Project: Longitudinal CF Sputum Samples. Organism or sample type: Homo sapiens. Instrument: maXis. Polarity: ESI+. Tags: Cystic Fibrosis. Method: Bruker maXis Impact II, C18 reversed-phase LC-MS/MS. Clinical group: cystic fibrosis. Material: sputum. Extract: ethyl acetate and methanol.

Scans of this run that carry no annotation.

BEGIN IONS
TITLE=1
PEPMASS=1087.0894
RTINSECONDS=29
922.009 100
923.013 23
166.086 12
924.000 4
167.087 2
END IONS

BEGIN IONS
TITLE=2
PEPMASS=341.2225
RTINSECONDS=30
110.072 100
84.082 19
129.100 18
280.161 14
276.172 12
136.075 11
191.115 11
315.203 9
274.214 9
215.138 9
181.097 9
209.093 8
113.068 8
297.190 7
END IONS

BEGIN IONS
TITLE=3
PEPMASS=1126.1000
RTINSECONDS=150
205.098 100
188.071 65
922.001 37
206.099 9
828.082 9
923.031 8
244.130 8
427.214 8
719.166 7
704.743 7
857.137 7
572.115 7
514.259 7
317.113 7
END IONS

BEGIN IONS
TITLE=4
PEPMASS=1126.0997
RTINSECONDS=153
205.096 100
188.071 63
922.004 32
255.116 9
462.215 8
745.172 8
817.450 8
206.105 8
595.714 8
816.096 8
901.181 8
468.259 7
836.723 7
575.313 7
END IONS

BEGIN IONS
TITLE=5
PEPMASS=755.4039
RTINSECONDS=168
526.296 100
230.113 88
343.200 62
498.303 59
755.402 56
214.118 51
438.237 50
509.272 42
413.215 32
527.294 31
285.155 30
297.150 26
398.239 25
342.171 24
END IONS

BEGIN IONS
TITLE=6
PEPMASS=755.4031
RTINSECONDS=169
230.113 100
755.396 51
343.199 50
498.303 45
526.296 40
398.237 32
481.281 24
413.211 23
327.202 23
385.223 23
314.183 22
515.241 22
342.171 21
509.267 19
END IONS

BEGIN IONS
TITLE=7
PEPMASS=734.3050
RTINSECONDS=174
734.302 100
129.103 97
226.117 57
244.129 57
362.139 52
213.091 20
363.140 17
373.179 15
490.231 14
355.159 14
283.139 13
491.240 13
215.140 13
201.120 12
END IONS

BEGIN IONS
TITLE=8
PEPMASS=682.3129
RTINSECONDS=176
682.308 100
680.353 35
116.071 28
680.302 28
155.082 24
679.366 24
643.955 21
456.212 20
343.197 20
643.982 18
644.643 17
455.250 17
679.307 17
644.309 17
END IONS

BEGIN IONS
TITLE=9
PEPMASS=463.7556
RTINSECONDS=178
215.138 100
216.142 11
129.102 10
263.139 10
120.083 9
217.083 9
201.121 9
86.097 8
249.099 7
201.085 7
110.072 7
202.079 6
340.165 6
197.128 6
END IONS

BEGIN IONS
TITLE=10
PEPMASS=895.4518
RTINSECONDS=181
895.450 100
693.355 24
694.355 10
676.329 9
483.217 7
665.369 7
580.268 6
453.290 6
484.221 6
893.433 5
203.102 5
465.209 5
240.093 4
369.171 4
END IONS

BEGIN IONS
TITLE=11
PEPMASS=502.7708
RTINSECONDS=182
157.134 100
313.188 94
242.148 87
243.135 84
189.124 75
299.168 73
200.102 69
129.101 62
263.139 62
118.086 61
185.128 59
399.709 58
317.181 57
101.070 55
END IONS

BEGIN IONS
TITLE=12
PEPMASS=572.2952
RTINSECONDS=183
229.154 100
245.077 18
572.295 16
230.156 14
215.140 13
183.149 10
129.101 9
187.107 9
344.150 8
173.129 8
201.122 8
197.127 7
326.138 7
343.190 7
END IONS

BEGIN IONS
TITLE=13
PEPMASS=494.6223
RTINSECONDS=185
456.292 100
230.113 91
215.137 69
129.104 57
399.236 53
263.138 53
281.150 49
182.080 47
215.101 45
492.288 36
457.297 34
136.076 32
197.125 31
242.149 29
END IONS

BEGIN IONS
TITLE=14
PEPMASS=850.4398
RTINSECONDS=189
478.237 100
373.211 73
807.432 61
808.014 60
502.248 52
848.407 47
847.459 46
560.265 45
329.182 45
607.302 44
321.155 44
640.295 43
357.140 43
430.136 43
END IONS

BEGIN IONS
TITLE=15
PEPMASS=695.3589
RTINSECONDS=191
695.356 100
481.212 23
215.137 17
692.347 16
383.223 11
693.355 11
693.305 10
229.154 9
482.215 8
244.100 8
515.230 8
437.190 6
436.195 6
678.286 6
END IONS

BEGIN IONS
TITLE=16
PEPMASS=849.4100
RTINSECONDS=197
849.407 100
502.251 20
348.164 11
503.256 6
560.252 5
229.154 5
215.141 4
639.304 4
831.406 4
846.450 4
643.279 3
847.458 3
808.002 3
230.112 3
END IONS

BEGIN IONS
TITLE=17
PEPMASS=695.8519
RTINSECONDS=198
695.848 100
244.092 78
357.174 60
674.347 39
613.327 35
514.262 34
684.362 30
497.237 26
693.386 22
694.344 20
596.302 20
216.096 20
215.138 19
674.856 19
END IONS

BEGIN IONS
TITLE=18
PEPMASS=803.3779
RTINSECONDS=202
803.376 100
668.289 96
415.254 74
686.296 65
555.204 51
559.307 42
424.219 36
472.275 35
573.217 30
669.291 29
650.279 26
687.301 25
640.292 22
658.307 21
END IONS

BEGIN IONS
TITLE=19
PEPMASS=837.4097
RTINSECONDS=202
837.408 100
820.379 23
515.240 21
794.401 18
629.323 14
672.336 13
215.138 11
441.181 10
301.113 10
623.273 9
614.345 8
497.231 8
516.248 8
821.379 7
END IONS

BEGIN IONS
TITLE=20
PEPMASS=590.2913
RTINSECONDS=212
182.081 100
229.154 93
239.104 83
136.075 81
215.139 68
357.178 68
243.135 53
293.113 51
439.231 45
340.166 42
421.218 42
456.243 41
201.123 40
344.184 40
END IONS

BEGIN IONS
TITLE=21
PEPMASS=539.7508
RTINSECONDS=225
295.165 100
215.137 82
136.075 72
243.134 67
188.071 59
201.122 51
120.081 49
263.139 44
205.096 43
286.174 31
86.095 30
129.101 29
233.113 26
296.167 26
END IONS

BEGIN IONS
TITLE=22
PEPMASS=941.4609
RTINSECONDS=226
741.345 100
941.461 45
742.349 42
503.249 25
374.206 16
531.208 15
211.143 12
411.260 12
703.364 11
743.353 11
574.324 9
293.113 8
298.175 8
560.269 7
END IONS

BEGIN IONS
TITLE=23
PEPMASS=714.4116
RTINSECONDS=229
314.145 100
486.251 74
427.229 60
243.110 44
284.124 29
229.153 28
399.234 27
129.102 26
215.138 26
382.209 22
397.205 21
540.312 20
410.204 20
529.266 17
END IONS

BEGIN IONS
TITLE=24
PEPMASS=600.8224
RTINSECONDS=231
116.071 100
472.254 92
444.257 83
382.211 75
358.162 61
420.224 61
599.314 59
438.234 56
297.193 55
333.684 54
535.286 50
201.123 48
229.152 47
382.712 45
END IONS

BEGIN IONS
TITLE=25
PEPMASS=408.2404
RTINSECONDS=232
326.169 100
129.102 61
120.079 50
254.160 40
183.149 38
302.167 29
136.075 28
367.243 27
263.133 25
245.128 22
401.229 22
237.136 22
201.119 20
373.234 18
END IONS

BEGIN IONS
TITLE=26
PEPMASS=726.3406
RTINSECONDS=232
185.165 100
726.342 92
213.159 83
723.366 59
316.115 51
558.238 47
724.367 43
723.702 38
723.031 38
500.271 38
724.030 34
229.153 32
243.133 27
429.198 27
END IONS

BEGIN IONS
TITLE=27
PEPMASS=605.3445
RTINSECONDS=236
605.341 100
187.143 15
263.137 15
228.133 12
129.101 12
229.119 11
226.122 11
300.158 10
603.308 10
215.140 9
548.293 9
136.076 9
603.368 8
279.167 8
END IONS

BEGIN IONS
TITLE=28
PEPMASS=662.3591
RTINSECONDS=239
662.356 100
660.368 71
415.251 65
145.097 46
299.171 46
173.091 45
215.139 31
446.234 30
362.211 26
229.156 22
263.140 21
447.253 20
431.194 17
503.267 16
END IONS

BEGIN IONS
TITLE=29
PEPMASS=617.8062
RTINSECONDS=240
243.132 100
615.349 95
230.074 45
215.138 40
356.217 33
485.261 32
615.399 29
225.122 23
391.234 23
226.156 23
263.140 22
129.101 22
343.161 21
338.203 18
END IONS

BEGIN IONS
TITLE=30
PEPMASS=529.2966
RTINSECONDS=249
215.142 100
129.101 92
517.332 89
120.081 69
202.084 59
233.148 58
229.153 51
284.194 49
201.121 47
230.078 46
86.095 45
398.277 40
229.117 39
186.124 39
END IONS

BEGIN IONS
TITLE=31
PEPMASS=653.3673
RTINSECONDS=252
230.077 100
377.143 72
349.151 60
120.081 43
490.226 37
344.148 29
215.140 26
462.234 25
650.362 24
651.343 22
159.090 20
436.771 20
593.353 19
592.852 18
END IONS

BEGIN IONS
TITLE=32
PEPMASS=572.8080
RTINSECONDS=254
273.134 100
301.130 48
159.089 24
362.206 23
215.139 19
245.127 18
229.153 15
256.106 14
120.080 13
166.087 12
229.117 12
213.158 11
263.136 11
284.102 11
END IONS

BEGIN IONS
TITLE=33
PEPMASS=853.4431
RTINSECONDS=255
851.131 100
851.455 56
853.441 44
187.142 43
215.137 41
850.803 31
851.795 22
851.883 19
808.003 17
850.397 16
850.445 16
851.934 14
591.271 12
621.310 12
END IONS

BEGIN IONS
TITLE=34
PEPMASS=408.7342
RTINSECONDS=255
272.173 100
159.092 59
255.147 27
86.096 26
273.178 25
300.170 25
297.157 24
200.141 21
227.151 19
202.083 18
269.160 15
187.092 14
173.128 13
215.120 12
END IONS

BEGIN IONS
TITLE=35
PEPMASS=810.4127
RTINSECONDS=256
810.415 100
415.252 46
215.140 29
807.133 20
263.140 18
562.322 17
808.390 17
229.149 17
808.440 17
807.439 17
416.248 14
806.808 12
806.453 12
634.243 12
END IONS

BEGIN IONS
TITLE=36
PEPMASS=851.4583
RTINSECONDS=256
849.465 100
851.457 75
187.144 59
215.138 38
849.940 33
848.466 27
843.371 20
807.998 20
684.391 20
849.121 17
685.386 16
413.242 14
848.787 14
229.159 14
END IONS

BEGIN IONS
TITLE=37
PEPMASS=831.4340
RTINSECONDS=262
831.432 100
215.137 8
828.453 8
829.470 7
600.317 7
281.147 6
615.346 6
665.366 5
583.294 4
342.239 4
554.293 4
601.321 4
714.379 4
276.132 4
END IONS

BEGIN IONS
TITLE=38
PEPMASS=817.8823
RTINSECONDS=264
817.880 100
187.144 41
815.477 40
120.080 38
814.452 36
815.325 31
86.095 29
215.137 27
813.879 26
557.332 24
104.053 21
529.222 20
332.160 20
263.138 20
END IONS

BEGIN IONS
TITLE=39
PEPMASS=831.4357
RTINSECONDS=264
600.314 100
831.437 53
828.456 45
601.317 37
829.473 28
602.313 25
120.080 23
487.232 20
229.154 20
583.287 19
336.161 16
827.388 12
584.287 11
829.383 11
END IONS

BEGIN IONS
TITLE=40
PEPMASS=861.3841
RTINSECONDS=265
861.384 100
858.455 24
859.473 16
229.157 13
743.144 11
859.709 10
858.046 10
858.392 10
853.417 10
300.173 9
545.286 9
858.782 9
263.136 9
379.167 9
END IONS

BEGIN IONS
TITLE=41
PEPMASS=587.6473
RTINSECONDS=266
329.145 100
120.081 84
214.119 55
276.134 48
397.210 44
230.077 40
197.090 37
517.308 33
169.097 32
86.097 28
229.116 27
229.155 26
165.103 26
263.139 25
END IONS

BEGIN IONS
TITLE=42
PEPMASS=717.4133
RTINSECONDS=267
717.413 100
358.216 47
571.328 44
359.175 36
471.301 27
229.153 27
472.262 26
600.338 25
715.411 21
360.210 18
245.130 17
473.296 17
243.132 16
472.300 15
END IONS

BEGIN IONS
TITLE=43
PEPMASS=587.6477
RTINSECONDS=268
229.153 100
329.146 94
263.138 83
159.090 67
214.118 57
120.081 32
414.232 28
518.305 28
397.205 26
376.226 25
137.074 24
230.119 24
446.274 23
416.179 22
END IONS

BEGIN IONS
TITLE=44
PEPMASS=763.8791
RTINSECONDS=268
187.108 100
689.328 46
689.083 45
300.191 40
159.112 32
689.588 26
120.079 23
136.074 20
761.333 19
688.837 18
760.378 18
763.872 18
263.139 15
717.854 14
END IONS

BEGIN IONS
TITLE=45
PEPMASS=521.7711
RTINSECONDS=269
120.081 100
512.767 21
267.134 19
417.259 18
263.135 16
121.085 15
215.121 15
249.124 15
217.137 13
245.131 13
279.166 12
211.147 11
136.074 8
389.267 8
END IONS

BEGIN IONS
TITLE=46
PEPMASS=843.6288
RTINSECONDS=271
843.624 100
839.958 75
840.454 55
840.967 40
759.911 34
760.403 26
440.209 25
389.221 23
839.467 22
725.393 18
539.280 18
279.177 17
841.976 17
704.349 16
END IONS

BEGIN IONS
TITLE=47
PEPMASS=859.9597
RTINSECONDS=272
859.958 100
858.459 31
857.951 17
215.139 17
857.477 17
697.299 12
707.375 11
856.207 11
855.739 10
707.876 9
136.075 9
857.530 9
857.889 7
229.120 7
END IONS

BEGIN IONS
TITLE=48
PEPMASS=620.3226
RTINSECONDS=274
207.113 100
235.108 89
564.313 32
620.323 25
229.157 19
334.172 19
302.145 19
208.113 19
417.246 17
120.081 16
229.119 14
565.313 13
219.155 13
329.139 11
END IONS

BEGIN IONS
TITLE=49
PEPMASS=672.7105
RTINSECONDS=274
672.710 100
349.147 43
360.156 42
120.081 37
215.140 37
507.219 31
229.155 31
448.220 31
173.128 29
263.102 27
263.137 25
159.088 25
525.233 23
136.075 23
END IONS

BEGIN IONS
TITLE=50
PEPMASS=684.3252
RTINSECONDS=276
247.110 100
203.066 19
159.089 19
248.110 18
120.079 16
229.152 14
166.085 14
615.264 11
215.137 10
249.107 8
676.266 8
175.072 8
229.117 7
602.615 7
END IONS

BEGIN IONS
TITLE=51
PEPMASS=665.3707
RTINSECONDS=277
173.128 100
201.122 37
591.349 36
428.286 34
288.154 15
588.802 14
443.250 14
429.289 12
592.348 12
312.155 11
589.296 11
665.371 10
213.088 9
645.336 9
END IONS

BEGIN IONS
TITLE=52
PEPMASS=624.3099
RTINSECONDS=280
247.111 100
185.163 25
248.114 12
213.157 10
86.097 8
622.034 6
249.108 5
186.169 5
414.174 5
487.262 4
529.201 4
328.188 3
229.119 3
568.296 3
END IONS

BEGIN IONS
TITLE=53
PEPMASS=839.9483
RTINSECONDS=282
539.285 100
839.947 98
381.175 36
540.282 30
830.941 29
831.431 25
756.905 24
494.260 23
347.152 22
440.215 19
267.138 17
216.100 17
796.885 17
757.404 16
END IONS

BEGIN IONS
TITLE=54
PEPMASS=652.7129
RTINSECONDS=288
229.153 100
442.268 45
571.332 30
472.256 27
212.100 24
243.132 24
359.174 24
372.168 24
120.082 23
166.086 22
440.288 21
129.104 20
280.167 17
230.155 17
END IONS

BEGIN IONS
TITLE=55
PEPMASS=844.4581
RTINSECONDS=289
834.423 100
835.430 59
417.720 51
793.112 44
499.250 39
760.419 38
499.752 35
760.090 33
836.430 33
136.074 30
760.764 30
607.317 29
793.456 29
793.797 27
END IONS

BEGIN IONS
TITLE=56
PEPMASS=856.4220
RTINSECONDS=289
856.430 100
811.893 67
306.125 56
703.855 40
204.084 39
443.251 31
349.150 30
246.141 29
229.117 28
852.833 26
219.112 25
805.412 24
813.396 24
381.178 24
END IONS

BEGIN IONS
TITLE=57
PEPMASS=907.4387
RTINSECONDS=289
907.432 100
682.351 69
486.238 23
487.234 17
769.871 13
905.431 13
674.352 12
903.828 11
347.157 11
905.692 11
425.268 10
903.462 10
683.355 9
770.377 9
END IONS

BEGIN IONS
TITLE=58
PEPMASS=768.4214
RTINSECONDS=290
609.328 100
477.270 92
609.833 51
120.079 50
766.430 40
633.367 31
765.930 30
610.342 26
687.905 24
746.463 23
743.941 22
549.795 20
550.308 20
600.318 20
END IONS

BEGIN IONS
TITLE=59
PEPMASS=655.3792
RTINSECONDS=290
359.173 100
442.264 84
571.325 77
246.091 69
472.259 63
120.079 35
212.103 34
622.356 31
325.187 30
542.235 30
159.090 30
572.330 29
509.270 27
443.269 27
END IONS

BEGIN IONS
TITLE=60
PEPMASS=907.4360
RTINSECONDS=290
907.437 100
862.916 10
347.156 9
682.359 8
770.386 5
862.420 5
769.385 5
579.254 4
904.462 4
425.282 4
892.439 4
905.822 4
769.871 4
863.419 3
END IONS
